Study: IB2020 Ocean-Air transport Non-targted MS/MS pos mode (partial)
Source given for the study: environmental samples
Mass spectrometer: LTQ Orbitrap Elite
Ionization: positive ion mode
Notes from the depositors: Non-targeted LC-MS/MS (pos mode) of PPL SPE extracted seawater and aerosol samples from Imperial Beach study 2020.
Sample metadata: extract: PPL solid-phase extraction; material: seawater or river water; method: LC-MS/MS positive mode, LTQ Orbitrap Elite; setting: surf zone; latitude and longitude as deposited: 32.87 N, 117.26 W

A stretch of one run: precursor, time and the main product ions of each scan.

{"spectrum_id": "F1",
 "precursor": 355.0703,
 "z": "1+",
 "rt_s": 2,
 "ms2": [[73.047,94],[76.098,39],[91.057,999],[114.073,73],[268.978,359],[285.009,744],[286.988,171],[303.019,428],[305.000,54],[355.069,719]]}

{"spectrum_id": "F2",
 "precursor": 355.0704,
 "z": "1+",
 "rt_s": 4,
 "ms2": [[73.047,79],[91.057,999],[114.073,87],[125.879,42],[127.064,50],[268.978,299],[285.009,830],[286.988,153],[303.020,390],[355.069,782]]}

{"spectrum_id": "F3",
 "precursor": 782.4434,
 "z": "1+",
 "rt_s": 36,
 "ms2": [[80.947,230],[196.865,242],[198.862,259],[254.823,525],[256.820,999],[258.817,356],[314.779,330],[316.775,187],[372.737,272],[374.733,244]]}

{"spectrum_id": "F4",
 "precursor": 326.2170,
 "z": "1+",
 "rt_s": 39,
 "ms2": [[88.075,36],[114.091,17],[132.101,86],[176.128,116],[220.153,81],[264.180,31],[294.116,13],[308.133,27],[308.208,14],[326.218,999]]}

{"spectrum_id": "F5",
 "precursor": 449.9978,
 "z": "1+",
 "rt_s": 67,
 "ms2": [[59.060,223],[171.076,32],[188.070,38],[220.042,54],[221.050,549],[264.032,76],[265.039,999],[404.096,35],[432.135,49],[449.999,197]]}

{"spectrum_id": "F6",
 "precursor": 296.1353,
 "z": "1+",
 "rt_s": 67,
 "ms2": [[208.095,203],[236.128,249],[238.106,275],[250.070,354],[250.108,351],[260.092,302],[278.062,474],[278.100,999],[278.140,432],[279.097,256]]}

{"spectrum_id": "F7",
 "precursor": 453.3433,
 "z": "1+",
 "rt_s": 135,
 "ms2": [[209.164,66],[227.175,999],[371.116,61],[389.090,32],[389.133,81],[393.125,34],[407.145,76],[417.129,91],[435.094,38],[435.137,192]]}

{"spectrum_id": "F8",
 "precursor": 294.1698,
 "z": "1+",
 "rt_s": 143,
 "ms2": [[230.117,7],[232.097,8],[248.090,14],[248.127,9],[258.113,7],[266.101,7],[276.087,26],[276.121,35],[276.164,18],[294.171,999]]}

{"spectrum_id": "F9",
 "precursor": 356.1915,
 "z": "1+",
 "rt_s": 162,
 "ms2": [[55.929,496],[70.917,480],[98.047,490],[212.801,591],[220.760,542],[238.056,576],[319.125,999]]}

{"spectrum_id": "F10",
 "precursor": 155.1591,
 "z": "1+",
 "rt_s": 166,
 "ms2": [[91.054,159],[92.060,278],[93.066,13],[95.049,8],[109.064,19],[121.098,755],[131.974,9],[137.059,21],[155.159,999]]}

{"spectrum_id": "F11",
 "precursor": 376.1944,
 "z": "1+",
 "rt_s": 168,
 "ms2": [[286.103,358],[330.136,339],[332.192,176],[340.125,169],[348.148,257],[358.094,185],[358.135,999],[358.169,595],[359.123,201],[359.160,218]]}

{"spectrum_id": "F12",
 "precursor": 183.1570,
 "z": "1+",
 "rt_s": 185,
 "ms2": [[155.085,20],[165.146,999],[183.157,73]]}

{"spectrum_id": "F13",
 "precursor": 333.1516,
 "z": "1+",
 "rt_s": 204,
 "ms2": [[316.190,8],[333.151,999]]}

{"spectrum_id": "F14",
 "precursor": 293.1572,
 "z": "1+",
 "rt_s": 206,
 "ms2": [[105.033,38],[127.131,15],[153.110,20],[171.120,893],[172.124,62],[275.146,53],[293.157,999]]}

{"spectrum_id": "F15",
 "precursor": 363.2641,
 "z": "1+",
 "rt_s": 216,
 "ms2": [[363.154,28],[363.201,286],[363.263,999]]}

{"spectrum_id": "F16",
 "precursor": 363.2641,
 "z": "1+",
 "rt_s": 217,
 "ms2": [[300.123,5],[304.115,5],[318.135,9],[332.112,11],[345.145,7],[346.129,21],[346.166,9],[363.263,999]]}

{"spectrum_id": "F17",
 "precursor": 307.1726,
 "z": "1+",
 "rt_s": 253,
 "ms2": [[85.084,14],[105.033,16],[153.110,14],[185.136,999],[186.139,76],[275.147,14],[307.173,793]]}

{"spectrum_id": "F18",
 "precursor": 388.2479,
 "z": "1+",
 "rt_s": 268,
 "ms2": [[204.174,14],[236.164,13],[325.126,11],[328.122,11],[342.135,17],[342.173,10],[360.187,11],[370.127,22],[370.168,29],[388.248,999]]}

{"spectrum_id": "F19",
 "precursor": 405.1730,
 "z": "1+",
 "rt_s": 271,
 "ms2": [[405.172,999]]}

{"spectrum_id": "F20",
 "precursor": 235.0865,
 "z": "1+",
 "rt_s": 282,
 "ms2": [[151.039,23],[161.096,9],[175.075,13],[175.112,12],[189.091,14],[189.127,13],[207.116,12],[217.100,22],[217.120,15],[235.086,999]]}

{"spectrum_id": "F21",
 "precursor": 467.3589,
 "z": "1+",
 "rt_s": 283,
 "ms2": [[355.259,6],[467.358,999]]}

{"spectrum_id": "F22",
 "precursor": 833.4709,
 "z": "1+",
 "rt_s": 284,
 "ms2": [[833.468,999]]}

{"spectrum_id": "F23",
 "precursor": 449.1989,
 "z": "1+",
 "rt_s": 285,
 "ms2": [[448.226,152],[449.146,48],[449.197,999]]}

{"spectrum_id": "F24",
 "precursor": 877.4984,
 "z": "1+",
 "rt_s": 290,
 "ms2": [[877.495,999]]}

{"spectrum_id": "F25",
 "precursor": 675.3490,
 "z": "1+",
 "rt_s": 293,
 "ms2": [[176.107,287],[177.110,48],[206.117,29],[207.121,8],[234.112,33],[293.149,8],[601.347,230],[602.350,129],[603.351,25],[675.347,999]]}

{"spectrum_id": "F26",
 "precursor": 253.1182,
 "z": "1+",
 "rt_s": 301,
 "ms2": [[161.070,31],[193.099,29],[207.118,30],[211.112,26],[221.092,111],[225.090,37],[225.128,47],[235.113,22],[235.134,27],[253.120,999]]}

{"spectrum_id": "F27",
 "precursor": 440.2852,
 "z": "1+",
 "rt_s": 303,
 "ms2": [[133.086,49],[201.112,838],[232.134,121],[245.138,205],[289.162,160],[377.219,166],[404.244,48],[408.216,123],[422.210,65],[440.287,999]]}

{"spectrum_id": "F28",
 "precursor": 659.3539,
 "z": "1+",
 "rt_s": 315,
 "ms2": [[176.106,311],[177.110,63],[206.117,41],[207.122,7],[234.112,48],[235.115,10],[585.351,211],[586.354,186],[587.356,28],[659.352,999]]}

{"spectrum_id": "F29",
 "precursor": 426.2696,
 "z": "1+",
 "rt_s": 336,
 "ms2": [[100.075,329],[215.127,999],[388.203,486],[390.201,762]]}

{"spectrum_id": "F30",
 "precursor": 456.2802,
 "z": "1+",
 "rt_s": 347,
 "ms2": [[169.085,47],[187.096,64],[201.112,999],[232.858,314],[233.861,150],[275.148,56],[329.233,93],[377.903,57],[418.259,117],[456.278,281]]}

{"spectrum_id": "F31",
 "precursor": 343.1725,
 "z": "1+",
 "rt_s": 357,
 "ms2": [[342.243,6],[343.172,999]]}

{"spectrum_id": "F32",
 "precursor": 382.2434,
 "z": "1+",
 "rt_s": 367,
 "ms2": [[215.128,999],[236.167,213],[300.126,203],[319.156,316],[347.148,295],[347.186,246],[350.162,537],[364.211,390],[365.157,288],[373.138,230]]}

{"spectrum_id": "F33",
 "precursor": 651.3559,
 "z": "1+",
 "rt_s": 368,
 "ms2": [[127.057,107],[140.186,58],[151.074,76],[203.068,71],[219.811,67],[271.137,66],[479.070,109],[507.802,48],[633.224,54],[651.359,999]]}

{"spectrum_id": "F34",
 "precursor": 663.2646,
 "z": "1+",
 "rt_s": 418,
 "ms2": [[214.158,67],[229.182,67],[230.185,13],[256.205,28],[477.347,15],[491.361,999],[492.364,373],[619.273,463],[620.276,178],[663.260,88]]}

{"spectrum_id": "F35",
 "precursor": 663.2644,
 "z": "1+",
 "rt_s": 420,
 "ms2": [[123.080,34],[133.085,29],[151.075,23],[214.159,50],[229.182,56],[243.099,22],[315.120,23],[317.366,29],[491.361,999],[619.273,441]]}

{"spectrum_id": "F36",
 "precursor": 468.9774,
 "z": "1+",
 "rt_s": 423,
 "ms2": [[169.013,54],[174.067,120],[175.075,50],[186.015,19],[300.970,9],[324.062,7],[326.951,14],[327.049,6],[342.072,11],[468.977,999]]}

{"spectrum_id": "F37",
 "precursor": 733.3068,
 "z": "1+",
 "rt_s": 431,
 "ms2": [[170.890,28],[214.159,227],[216.173,44],[229.182,258],[256.204,152],[342.277,47],[522.022,29],[605.393,999],[654.963,29],[733.303,825]]}

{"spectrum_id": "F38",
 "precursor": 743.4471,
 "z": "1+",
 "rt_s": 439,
 "ms2": [[111.854,33],[135.081,35],[167.862,34],[285.965,34],[405.091,36],[499.707,34],[639.867,32],[707.418,119],[725.432,205],[743.447,999]]}

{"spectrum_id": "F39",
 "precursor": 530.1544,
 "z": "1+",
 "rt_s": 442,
 "ms2": [[214.158,999],[341.002,704],[381.034,12],[530.151,421]]}

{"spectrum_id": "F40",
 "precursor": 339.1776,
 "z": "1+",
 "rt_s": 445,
 "ms2": [[177.091,472],[243.138,521],[265.160,696],[293.151,999],[293.190,523],[303.159,724],[311.165,603],[311.201,518],[321.151,613],[321.184,814]]}

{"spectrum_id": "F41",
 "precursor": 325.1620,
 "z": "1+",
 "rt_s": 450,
 "ms2": [[209.116,27],[237.108,32],[265.121,26],[279.137,34],[279.175,33],[281.153,24],[283.168,24],[297.184,20],[307.166,20],[325.162,999]]}

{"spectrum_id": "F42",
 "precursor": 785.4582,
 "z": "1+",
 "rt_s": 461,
 "ms2": [[672.399,37],[689.406,32],[690.419,86],[707.425,103],[708.429,232],[725.435,279],[726.438,650],[767.442,69],[768.447,151],[785.456,999]]}

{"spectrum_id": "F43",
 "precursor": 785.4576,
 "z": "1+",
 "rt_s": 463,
 "ms2": [[112.112,57],[119.086,52],[161.097,86],[536.812,44],[671.396,89],[689.413,162],[707.424,434],[725.435,917],[767.449,216],[785.459,999]]}

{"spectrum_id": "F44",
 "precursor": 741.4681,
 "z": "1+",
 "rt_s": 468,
 "ms2": [[663.428,31],[664.434,127],[681.447,156],[682.447,727],[683.449,97],[723.454,41],[724.451,134],[741.466,999]]}

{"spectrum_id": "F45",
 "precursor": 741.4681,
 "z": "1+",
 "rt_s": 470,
 "ms2": [[66.908,9],[179.864,10],[184.073,10],[197.131,9],[230.895,10],[394.978,9],[663.427,25],[681.446,140],[682.446,32],[741.466,999]]}

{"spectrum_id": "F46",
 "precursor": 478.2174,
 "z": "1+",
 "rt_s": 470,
 "ms2": [[112.112,999],[113.115,11],[238.216,98],[332.294,50],[350.304,450],[351.307,16],[478.216,134]]}

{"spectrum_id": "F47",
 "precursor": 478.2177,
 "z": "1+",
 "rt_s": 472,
 "ms2": [[112.112,999],[238.216,73],[332.294,45],[350.305,515],[478.215,120]]}

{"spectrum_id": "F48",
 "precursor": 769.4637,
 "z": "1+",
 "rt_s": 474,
 "ms2": [[61.031,51],[139.036,62],[199.151,57],[362.244,101],[436.048,58],[443.731,55],[612.723,67],[691.419,97],[709.442,394],[769.466,999]]}

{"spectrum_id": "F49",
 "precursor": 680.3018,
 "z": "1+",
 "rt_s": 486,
 "ms2": [[156.101,302],[282.205,763],[310.200,360],[322.237,316],[438.112,646],[460.341,218],[516.366,707],[534.377,999],[552.387,744],[680.299,208]]}

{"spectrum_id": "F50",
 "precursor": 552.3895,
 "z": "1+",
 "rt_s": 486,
 "ms2": [[156.101,183],[184.074,51],[196.133,58],[310.200,303],[365.267,67],[478.352,149],[516.367,140],[534.254,61],[534.377,999],[552.393,742]]}

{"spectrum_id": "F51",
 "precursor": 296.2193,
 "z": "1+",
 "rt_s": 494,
 "ms2": [[264.192,20],[296.218,999]]}

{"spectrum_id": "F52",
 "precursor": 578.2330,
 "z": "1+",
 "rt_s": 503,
 "ms2": [[104.106,21],[112.111,999],[266.210,24],[321.033,44],[332.291,26],[408.308,30],[432.308,46],[450.318,54],[560.219,188],[578.229,579]]}

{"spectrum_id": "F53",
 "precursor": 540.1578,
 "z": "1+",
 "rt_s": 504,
 "ms2": [[112.112,160],[173.094,49],[184.074,109],[265.059,66],[370.273,462],[394.764,53],[412.240,841],[412.286,999],[503.460,51],[529.005,49]]}

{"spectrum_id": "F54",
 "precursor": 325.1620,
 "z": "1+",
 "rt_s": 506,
 "ms2": [[183.061,7],[237.111,11],[251.141,8],[265.120,8],[265.159,14],[279.135,10],[279.174,13],[307.129,9],[307.167,14],[325.160,999]]}

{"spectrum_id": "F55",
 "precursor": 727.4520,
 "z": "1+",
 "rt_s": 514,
 "ms2": [[184.073,37],[405.274,71],[512.336,51],[513.336,54],[659.392,34],[677.414,218],[695.424,999],[695.529,38],[696.425,47],[727.455,258]]}

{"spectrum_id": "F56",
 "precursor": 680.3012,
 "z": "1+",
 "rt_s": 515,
 "ms2": [[156.101,478],[282.205,235],[310.200,365],[438.111,147],[478.350,187],[516.367,405],[534.377,999],[552.387,613],[662.286,165],[680.298,494]]}

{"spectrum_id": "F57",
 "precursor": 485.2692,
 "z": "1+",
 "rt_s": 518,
 "ms2": [[95.085,15],[139.015,228],[177.031,26],[195.041,20],[201.034,33],[211.205,20],[213.052,92],[285.242,999],[286.245,170],[405.239,49]]}

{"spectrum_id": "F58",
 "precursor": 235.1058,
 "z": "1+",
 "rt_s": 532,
 "ms2": [[111.053,208],[151.039,559],[152.042,23],[235.106,999]]}

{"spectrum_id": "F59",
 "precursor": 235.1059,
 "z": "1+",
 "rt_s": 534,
 "ms2": [[111.053,177],[151.039,470],[152.042,9],[235.106,999]]}

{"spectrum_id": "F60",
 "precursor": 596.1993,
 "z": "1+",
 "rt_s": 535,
 "ms2": [[104.106,18],[112.112,698],[184.073,999],[266.210,23],[284.221,21],[338.999,63],[414.295,32],[432.309,17],[578.193,49],[596.196,158]]}

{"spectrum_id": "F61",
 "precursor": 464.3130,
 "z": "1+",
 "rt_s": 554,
 "ms2": [[55.018,10],[97.064,25],[100.112,36],[133.101,12],[200.128,44],[254.116,44],[325.272,159],[428.335,910],[445.367,10],[464.313,999]]}

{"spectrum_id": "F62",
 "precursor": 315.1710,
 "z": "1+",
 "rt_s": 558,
 "ms2": [[114.961,29],[115.967,14],[153.102,30],[154.108,360],[155.112,14],[170.085,691],[171.089,32],[181.086,18],[186.164,32],[315.170,999]]}

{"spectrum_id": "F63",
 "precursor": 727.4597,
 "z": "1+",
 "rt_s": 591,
 "ms2": [[94.926,24],[102.997,24],[184.072,332],[185.076,28],[296.814,25],[431.211,26],[435.082,26],[632.113,35],[656.934,25],[727.460,999]]}

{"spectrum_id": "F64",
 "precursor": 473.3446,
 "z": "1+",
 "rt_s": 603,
 "ms2": [[473.283,177],[473.343,999]]}

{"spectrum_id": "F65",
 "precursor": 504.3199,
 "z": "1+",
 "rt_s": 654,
 "ms2": [[89.059,382],[95.085,155],[139.082,157],[140.856,180],[150.076,171],[222.865,158],[251.047,321],[447.321,241],[482.578,157],[504.314,999]]}

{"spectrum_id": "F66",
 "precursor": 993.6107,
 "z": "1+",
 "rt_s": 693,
 "ms2": [[168.989,39],[405.176,42],[456.731,40],[481.275,122],[535.320,159],[639.176,61],[681.378,83],[703.041,41],[991.683,45],[993.608,999]]}

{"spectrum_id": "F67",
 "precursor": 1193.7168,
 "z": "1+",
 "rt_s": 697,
 "ms2": [[201.111,104],[313.238,146],[401.217,97],[481.274,119],[641.824,93],[681.371,156],[735.414,171],[881.475,133],[921.611,72],[1193.714,999]]}

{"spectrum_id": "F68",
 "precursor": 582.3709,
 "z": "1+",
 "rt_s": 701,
 "ms2": [[188.893,86],[329.024,295],[339.737,106],[353.172,95],[397.151,256],[404.389,152],[467.234,654],[499.843,88],[530.221,97],[537.310,999]]}

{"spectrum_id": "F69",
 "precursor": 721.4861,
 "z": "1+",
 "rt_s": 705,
 "ms2": [[91.038,34],[259.775,25],[285.241,132],[347.290,44],[397.273,686],[467.259,122],[469.275,829],[493.275,368],[495.287,36],[721.483,999]]}

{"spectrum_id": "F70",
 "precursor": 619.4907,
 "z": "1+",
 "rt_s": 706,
 "ms2": [[89.112,20],[111.002,15],[316.772,16],[339.177,184],[379.187,34],[385.178,16],[413.830,14],[505.540,15],[537.439,43],[619.498,999]]}

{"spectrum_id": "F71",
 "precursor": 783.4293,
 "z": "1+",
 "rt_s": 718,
 "ms2": [[230.994,14],[270.985,94],[273.180,86],[274.182,10],[288.995,23],[329.028,48],[453.279,14],[555.219,999],[556.222,166],[783.427,483]]}

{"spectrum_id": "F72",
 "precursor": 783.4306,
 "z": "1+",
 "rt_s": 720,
 "ms2": [[270.985,113],[273.179,87],[274.183,11],[288.995,24],[307.224,14],[329.026,55],[453.280,17],[555.219,999],[556.222,234],[783.427,453]]}

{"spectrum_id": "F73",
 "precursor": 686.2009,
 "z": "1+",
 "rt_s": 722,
 "ms2": [[91.057,454],[167.055,333],[225.042,281],[239.094,504],[299.060,239],[355.069,264],[357.067,350],[359.027,916],[360.027,544],[361.025,999]]}

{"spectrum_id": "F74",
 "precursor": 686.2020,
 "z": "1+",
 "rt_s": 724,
 "ms2": [[91.057,441],[167.055,340],[225.042,291],[239.094,501],[299.061,257],[355.069,263],[357.067,337],[359.027,970],[360.028,515],[361.025,999]]}

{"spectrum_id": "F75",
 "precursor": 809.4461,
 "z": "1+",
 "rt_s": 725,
 "ms2": [[270.986,137],[273.179,69],[288.996,33],[299.197,100],[329.026,79],[453.274,30],[521.556,20],[555.219,999],[581.234,493],[809.443,668]]}

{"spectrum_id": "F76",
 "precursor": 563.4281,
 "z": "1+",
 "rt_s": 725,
 "ms2": [[311.146,117],[312.150,14],[563.427,999]]}

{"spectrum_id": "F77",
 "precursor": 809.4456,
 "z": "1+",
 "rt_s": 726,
 "ms2": [[270.985,141],[273.180,61],[288.994,45],[299.195,72],[329.027,87],[555.219,999],[556.220,53],[581.234,519],[582.228,29],[809.442,643]]}

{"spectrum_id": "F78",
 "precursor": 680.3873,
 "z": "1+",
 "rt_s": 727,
 "ms2": [[236.106,11],[413.183,28],[467.266,8],[483.262,333],[484.264,36],[550.311,17],[592.457,6],[606.378,10],[680.385,999]]}

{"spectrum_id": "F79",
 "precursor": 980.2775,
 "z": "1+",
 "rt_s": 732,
 "ms2": [[91.056,155],[167.055,522],[221.083,135],[225.042,356],[227.020,144],[239.094,738],[299.060,999],[344.973,139],[355.069,458],[359.027,869]]}

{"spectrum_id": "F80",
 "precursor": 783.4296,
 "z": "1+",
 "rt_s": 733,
 "ms2": [[270.985,104],[273.180,92],[288.996,19],[307.224,13],[309.279,23],[329.027,46],[453.280,14],[555.219,999],[556.222,210],[783.427,443]]}

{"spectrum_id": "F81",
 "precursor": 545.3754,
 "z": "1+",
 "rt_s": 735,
 "ms2": [[67.069,28],[71.085,29],[125.882,40],[142.938,292],[265.061,83],[335.139,471],[405.217,999],[475.290,70],[483.248,28],[536.134,29]]}

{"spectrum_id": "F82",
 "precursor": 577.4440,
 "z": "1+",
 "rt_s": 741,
 "ms2": [[320.224,6],[325.161,179],[326.165,21],[405.223,19],[447.305,5],[577.442,999]]}

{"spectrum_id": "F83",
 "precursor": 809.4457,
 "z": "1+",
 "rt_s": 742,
 "ms2": [[135.890,46],[265.705,48],[270.986,169],[273.179,56],[299.196,71],[329.027,96],[525.371,58],[555.220,999],[581.235,621],[809.443,953]]}

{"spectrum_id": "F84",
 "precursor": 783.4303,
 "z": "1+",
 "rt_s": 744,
 "ms2": [[230.992,14],[270.985,94],[273.179,105],[288.995,25],[307.223,16],[329.026,58],[453.278,17],[555.219,999],[556.223,116],[783.427,539]]}

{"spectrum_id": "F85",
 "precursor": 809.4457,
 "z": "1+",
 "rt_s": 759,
 "ms2": [[270.985,187],[273.179,110],[288.998,36],[299.194,124],[329.027,92],[555.219,999],[556.219,28],[581.235,831],[724.340,22],[809.441,764]]}

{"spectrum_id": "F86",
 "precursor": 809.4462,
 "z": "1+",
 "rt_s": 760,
 "ms2": [[230.994,28],[270.985,212],[273.179,67],[299.195,99],[329.027,93],[555.219,999],[556.220,37],[581.234,820],[582.231,44],[809.441,970]]}

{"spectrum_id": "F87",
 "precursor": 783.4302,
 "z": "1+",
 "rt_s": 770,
 "ms2": [[270.985,116],[273.180,93],[285.243,51],[286.248,33],[288.997,16],[329.028,43],[522.453,24],[555.219,999],[586.929,16],[783.427,546]]}

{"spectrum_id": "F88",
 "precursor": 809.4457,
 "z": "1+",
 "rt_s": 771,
 "ms2": [[149.908,29],[270.985,198],[273.178,98],[299.194,84],[329.026,80],[441.747,29],[555.218,999],[581.234,755],[633.168,43],[809.441,912]]}

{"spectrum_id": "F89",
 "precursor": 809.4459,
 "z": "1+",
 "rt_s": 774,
 "ms2": [[232.959,32],[270.985,164],[273.180,77],[299.196,130],[329.028,93],[479.300,29],[555.219,969],[581.235,805],[725.426,28],[809.442,999]]}

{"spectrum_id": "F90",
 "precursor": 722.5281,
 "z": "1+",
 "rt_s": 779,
 "ms2": [[391.201,14],[397.153,23],[397.271,14],[467.233,241],[537.311,999],[537.413,28],[607.389,223],[677.457,19]]}

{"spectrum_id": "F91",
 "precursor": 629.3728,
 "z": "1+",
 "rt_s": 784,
 "ms2": [[629.371,999]]}

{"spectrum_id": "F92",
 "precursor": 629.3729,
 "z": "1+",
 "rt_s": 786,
 "ms2": [[629.371,999]]}

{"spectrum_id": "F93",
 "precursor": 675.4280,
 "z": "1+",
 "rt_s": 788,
 "ms2": [[69.044,999],[70.897,53],[77.915,51],[142.003,54],[191.796,51],[217.881,51],[250.288,52],[537.304,103],[559.184,56],[607.394,158]]}

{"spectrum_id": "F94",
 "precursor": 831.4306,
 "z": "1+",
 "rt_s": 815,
 "ms2": [[270.985,219],[273.178,105],[321.180,119],[324.066,29],[329.028,79],[353.269,30],[555.219,999],[603.219,679],[703.762,45],[831.428,784]]}

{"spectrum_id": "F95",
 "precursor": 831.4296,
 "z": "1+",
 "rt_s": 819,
 "ms2": [[270.986,205],[273.177,94],[288.995,36],[321.178,116],[329.026,72],[470.978,35],[555.219,999],[603.218,665],[708.542,26],[831.427,757]]}

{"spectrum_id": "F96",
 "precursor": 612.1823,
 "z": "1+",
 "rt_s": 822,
 "ms2": [[91.057,419],[167.055,276],[239.094,524],[241.091,264],[285.009,212],[299.061,357],[301.058,304],[355.069,583],[356.069,370],[357.067,999]]}

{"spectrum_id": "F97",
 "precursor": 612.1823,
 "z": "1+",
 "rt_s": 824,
 "ms2": [[91.057,394],[167.055,304],[239.094,540],[241.091,245],[299.060,406],[301.058,355],[355.068,604],[356.069,407],[357.066,999],[420.991,205]]}

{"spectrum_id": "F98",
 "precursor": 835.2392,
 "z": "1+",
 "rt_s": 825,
 "ms2": [[167.055,679],[239.094,992],[240.094,508],[299.061,999],[300.061,839],[301.058,654],[355.069,669],[356.070,797],[357.066,681],[361.026,449]]}

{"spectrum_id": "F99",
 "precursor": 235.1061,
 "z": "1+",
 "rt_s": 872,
 "ms2": [[111.053,174],[113.963,23],[131.973,36],[151.039,465],[175.074,28],[175.111,21],[179.106,66],[189.126,26],[217.121,30],[235.105,999]]}

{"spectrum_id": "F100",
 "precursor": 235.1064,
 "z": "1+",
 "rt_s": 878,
 "ms2": [[111.053,181],[151.038,526],[161.095,21],[175.112,26],[179.106,72],[189.127,26],[207.101,26],[217.085,21],[217.122,31],[235.106,999]]}
